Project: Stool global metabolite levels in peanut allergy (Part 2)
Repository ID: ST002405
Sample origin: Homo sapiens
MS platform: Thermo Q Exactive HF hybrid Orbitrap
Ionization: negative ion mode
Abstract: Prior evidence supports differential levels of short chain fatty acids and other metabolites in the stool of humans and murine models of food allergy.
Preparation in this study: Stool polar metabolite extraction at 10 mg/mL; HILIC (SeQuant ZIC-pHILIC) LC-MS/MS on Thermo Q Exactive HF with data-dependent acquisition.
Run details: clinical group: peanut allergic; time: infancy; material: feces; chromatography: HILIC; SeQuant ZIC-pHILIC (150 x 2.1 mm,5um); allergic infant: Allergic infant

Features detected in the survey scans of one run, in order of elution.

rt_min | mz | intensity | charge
2.97 | 307.6438 | 1.9e5 | -
2.97 | 248.1071 | 1.6e5 | 2
2.97 | 257.1303 | 1.4e5 | -
2.97 | 289.1117 | 1.4e5 | -
2.97 | 243.1965 | 1.3e5 | -
2.97 | 273.1531 | 1.2e5 | -
2.97 | 282.1385 | 1.1e5 | -
2.97 | 278.1357 | 1.0e5 | -
2.97 | 250.1226 | 1.0e5 | -
2.97 | 225.1859 | 9.5e4 | -
2.97 | 277.1643 | 9.5e4 | -
2.97 | 250.1127 | 9.4e4 | -
2.97 | 322.2749 | 9.1e4 | -
2.97 | 292.1518 | 9.1e4 | -
2.97 | 290.6519 | 8.5e4 | -
2.97 | 250.6242 | 7.4e4 | -
2.97 | 336.1596 | 7.3e4 | -
2.97 | 381.1378 | 7.0e4 | -
2.97 | 274.1408 | 7.0e4 | -
2.97 | 499.2735 | 6.9e4 | -
2.97 | 246.1278 | 6.7e4 | -
2.97 | 447.8551 | 6.3e4 | -
2.97 | 567.2996 | 5.7e4 | -
2.97 | 467.2476 | 5.5e4 | -
2.97 | 459.2064 | 4.6e4 | -
2.99 | 229.1806 | 2.8e5 | -
2.99 | 215.1651 | 2.4e5 | -
2.99 | 214.1118 | 2.3e5 | 2
2.99 | 185.1543 | 1.8e5 | -
2.99 | 255.1150 | 1.6e5 | -
2.99 | 383.1531 | 9.0e4 | -
2.99 | 284.1362 | 8.8e4 | -
2.99 | 268.1408 | 8.8e4 | -
2.99 | 265.1085 | 8.7e4 | -
2.99 | 533.2947 | 8.1e4 | -
2.99 | 188.0963 | 7.3e4 | -
2.99 | 271.1371 | 6.9e4 | -
2.99 | 300.1485 | 6.8e4 | -
2.99 | 274.1068 | 6.6e4 | -
2.99 | 210.0639 | 6.4e4 | -
